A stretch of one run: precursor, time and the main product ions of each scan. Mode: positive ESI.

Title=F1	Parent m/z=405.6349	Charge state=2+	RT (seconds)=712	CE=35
|Mass|rel. int.|
|---|---|
|86.096|5|
|104.107|100|
|105.110|2|
|154.969|4|
|178.283|2|
|178.291|3|
|184.073|3|
|203.047|2|
|240.065|2|
|240.100|4|
|245.163|2|
|247.547|5|
|251.143|2|
|258.110|4|
|277.083|19|
|277.585|2|
|280.092|4|
|333.552|2|
|362.532|2|
|405.635|23|
|450.061|5|
|500.768|2|
|707.163|3|

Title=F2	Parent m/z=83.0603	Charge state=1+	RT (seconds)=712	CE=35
|Mass|rel. int.|
|---|---|
|42.034|100|

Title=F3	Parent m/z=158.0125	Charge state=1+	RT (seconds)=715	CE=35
|Mass|rel. int.|
|---|---|
|58.065|100|
|85.064|12|

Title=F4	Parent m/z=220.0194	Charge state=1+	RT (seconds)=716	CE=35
|Mass|rel. int.|
|---|---|
|44.826|19|
|47.640|16|
|50.725|35|
|55.364|18|
|62.982|85|
|66.303|19|
|71.795|17|
|74.486|17|
|76.450|23|
|104.992|100|
|116.252|20|
|214.857|16|

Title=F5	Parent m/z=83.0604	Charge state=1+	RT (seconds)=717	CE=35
|Mass|rel. int.|
|---|---|
|42.034|100|

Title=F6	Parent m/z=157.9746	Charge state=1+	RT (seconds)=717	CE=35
|Mass|rel. int.|
|---|---|
|57.070|23|
|58.065|100|
|95.086|15|

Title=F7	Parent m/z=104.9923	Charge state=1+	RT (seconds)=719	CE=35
|Mass|rel. int.|
|---|---|
|54.626|17|
|57.229|17|
|58.477|17|
|64.016|100|
|71.549|15|
|75.541|18|
|87.205|18|
|90.314|17|
|93.444|18|

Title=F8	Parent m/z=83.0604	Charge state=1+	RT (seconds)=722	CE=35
|Mass|rel. int.|
|---|---|
|42.034|100|

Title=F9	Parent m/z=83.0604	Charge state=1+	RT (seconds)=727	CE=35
|Mass|rel. int.|
|---|---|
|42.034|100|

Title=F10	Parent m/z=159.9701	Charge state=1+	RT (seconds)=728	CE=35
|Mass|rel. int.|
|---|---|
|43.084|59|
|50.543|54|
|53.639|68|
|54.363|56|
|55.415|57|
|57.720|59|
|60.923|53|
|63.236|62|
|65.938|62|
|114.980|60|
|130.378|60|
|149.607|81|
|149.619|100|
|149.629|52|
|149.653|58|

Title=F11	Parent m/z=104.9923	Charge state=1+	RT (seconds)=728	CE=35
|Mass|rel. int.|
|---|---|
|64.016|100|
|78.988|12|
|80.893|12|
|95.049|19|

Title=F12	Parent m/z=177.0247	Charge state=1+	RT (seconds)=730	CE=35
|Mass|rel. int.|
|---|---|
|62.982|56|
|76.957|58|
|134.096|100|
|159.998|75|
|174.038|28|
|177.024|73|

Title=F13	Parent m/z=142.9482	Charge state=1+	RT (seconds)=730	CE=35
|Mass|rel. int.|
|---|---|
|42.034|13|
|43.018|35|
|44.237|4|
|50.725|7|
|54.185|5|
|60.662|4|
|61.028|100|
|95.528|4|
|97.367|5|

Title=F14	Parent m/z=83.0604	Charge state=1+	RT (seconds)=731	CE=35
|Mass|rel. int.|
|---|---|
|42.034|100|

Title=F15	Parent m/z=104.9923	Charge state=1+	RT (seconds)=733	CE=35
|Mass|rel. int.|
|---|---|
|44.115|13|
|45.874|15|
|50.725|21|
|53.206|15|
|53.712|15|
|53.756|14|
|61.651|19|
|62.169|13|
|64.016|100|
|66.234|14|
|72.197|16|
|77.331|14|
|88.783|14|
|89.213|14|
|95.049|32|

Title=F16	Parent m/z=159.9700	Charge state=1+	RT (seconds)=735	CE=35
|Mass|rel. int.|
|---|---|
|75.758|46|
|85.132|46|
|94.735|44|
|96.577|47|
|112.430|44|
|119.035|98|
|121.433|54|
|131.537|50|
|149.595|71|
|149.604|55|
|149.614|100|
|149.622|88|
|149.632|87|
|149.641|61|
|150.650|48|

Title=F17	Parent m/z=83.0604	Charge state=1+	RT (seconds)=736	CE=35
|Mass|rel. int.|
|---|---|
|42.034|100|

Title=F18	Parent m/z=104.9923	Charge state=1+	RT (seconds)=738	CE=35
|Mass|rel. int.|
|---|---|
|40.658|13|
|47.703|18|
|47.833|20|
|50.724|19|
|50.726|18|
|55.763|17|
|59.925|14|
|61.559|16|
|64.016|100|
|75.793|16|
|76.813|15|

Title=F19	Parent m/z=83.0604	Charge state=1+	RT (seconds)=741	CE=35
|Mass|rel. int.|
|---|---|
|42.034|100|

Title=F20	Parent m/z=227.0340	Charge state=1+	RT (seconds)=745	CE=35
|Mass|rel. int.|
|---|---|
|60.043|48|
|84.044|78|
|100.112|100|
|100.985|46|
|145.877|45|
|146.028|47|
|160.834|48|
|174.187|51|
|211.932|52|

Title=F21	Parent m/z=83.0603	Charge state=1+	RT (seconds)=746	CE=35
|Mass|rel. int.|
|---|---|
|42.034|100|

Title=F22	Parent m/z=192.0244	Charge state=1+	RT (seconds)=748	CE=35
|Mass|rel. int.|
|---|---|
|62.982|100|
|89.067|50|
|183.126|59|
|192.024|54|

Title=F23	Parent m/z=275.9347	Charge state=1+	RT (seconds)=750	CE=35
|Mass|rel. int.|
|---|---|
|127.858|97|
|183.017|90|
|195.917|89|
|251.121|100|

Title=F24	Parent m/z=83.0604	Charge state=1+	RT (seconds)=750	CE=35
|Mass|rel. int.|
|---|---|
|42.034|100|

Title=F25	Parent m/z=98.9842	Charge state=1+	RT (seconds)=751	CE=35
|Mass|rel. int.|
|---|---|
|42.034|8|
|43.018|22|
|76.058|7|
|77.049|8|
|78.883|9|
|98.984|100|

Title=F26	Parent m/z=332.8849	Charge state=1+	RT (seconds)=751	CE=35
|Mass|rel. int.|
|---|---|
|54.998|33|
|84.044|67|
|90.877|35|
|91.054|61|
|101.017|89|
|119.085|86|
|130.050|41|
|134.974|39|
|149.059|100|
|272.342|39|

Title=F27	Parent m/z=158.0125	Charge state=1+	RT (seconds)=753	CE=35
|Mass|rel. int.|
|---|---|
|58.065|100|
|95.086|16|
|156.202|13|

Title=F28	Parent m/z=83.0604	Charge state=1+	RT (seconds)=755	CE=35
|Mass|rel. int.|
|---|---|
|42.034|100|

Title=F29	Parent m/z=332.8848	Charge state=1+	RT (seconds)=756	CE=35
|Mass|rel. int.|
|---|---|
|76.102|45|
|91.054|53|
|101.016|81|
|119.085|100|
|130.049|70|
|149.060|89|
|159.970|63|
|177.190|50|
|204.043|62|

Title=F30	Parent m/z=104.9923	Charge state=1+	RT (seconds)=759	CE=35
|Mass|rel. int.|
|---|---|
|51.638|35|
|54.133|32|
|60.241|31|
|64.016|100|
|78.104|29|
|90.671|30|
|102.013|32|

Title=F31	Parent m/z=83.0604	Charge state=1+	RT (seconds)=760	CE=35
|Mass|rel. int.|
|---|---|
|42.034|100|

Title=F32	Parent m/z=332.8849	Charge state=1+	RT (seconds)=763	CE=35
|Mass|rel. int.|
|---|---|
|49.022|55|
|51.974|53|
|89.068|63|
|91.054|80|
|119.085|100|
|149.059|65|
|159.970|96|
|245.922|55|
|248.992|55|
|268.007|64|
|268.890|70|

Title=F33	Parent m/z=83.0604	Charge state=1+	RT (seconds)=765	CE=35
|Mass|rel. int.|
|---|---|
|42.034|100|

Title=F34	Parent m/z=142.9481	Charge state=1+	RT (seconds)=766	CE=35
|Mass|rel. int.|
|---|---|
|42.034|15|
|43.018|38|
|61.028|100|
|138.942|5|

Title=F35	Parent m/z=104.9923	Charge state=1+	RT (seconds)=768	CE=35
|Mass|rel. int.|
|---|---|
|51.023|32|
|64.016|100|
|74.102|23|
|95.049|37|

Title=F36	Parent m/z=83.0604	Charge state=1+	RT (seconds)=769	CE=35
|Mass|rel. int.|
|---|---|
|42.034|100|

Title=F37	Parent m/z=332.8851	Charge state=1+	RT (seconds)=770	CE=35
|Mass|rel. int.|
|---|---|
|78.982|49|
|91.054|100|
|91.925|59|
|119.085|97|
|146.924|49|
|149.060|55|
|164.098|50|
|193.777|67|
|306.372|57|

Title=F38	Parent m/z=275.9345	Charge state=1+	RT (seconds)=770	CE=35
|Mass|rel. int.|
|---|---|
|71.099|29|
|84.044|100|
|88.081|29|
|108.916|32|
|109.008|32|
|130.050|88|
|136.159|31|
|167.142|36|

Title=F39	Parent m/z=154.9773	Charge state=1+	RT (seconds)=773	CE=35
|Mass|rel. int.|
|---|---|
|43.018|100|
|66.976|73|
|67.054|85|
|95.060|99|
|114.091|90|
|133.877|69|

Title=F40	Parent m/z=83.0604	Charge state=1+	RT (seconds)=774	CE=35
|Mass|rel. int.|
|---|---|
|42.034|100|

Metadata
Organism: Homo sapiens
Mass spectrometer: Thermo Orbitrap Fusion Lumos Tribrid
Study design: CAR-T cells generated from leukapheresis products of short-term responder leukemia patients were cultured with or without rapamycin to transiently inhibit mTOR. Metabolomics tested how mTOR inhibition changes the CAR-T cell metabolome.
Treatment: rapamycin (mTOR inhibitor)
Method: HILIC positive mode
Material: CAR-T cells
Health: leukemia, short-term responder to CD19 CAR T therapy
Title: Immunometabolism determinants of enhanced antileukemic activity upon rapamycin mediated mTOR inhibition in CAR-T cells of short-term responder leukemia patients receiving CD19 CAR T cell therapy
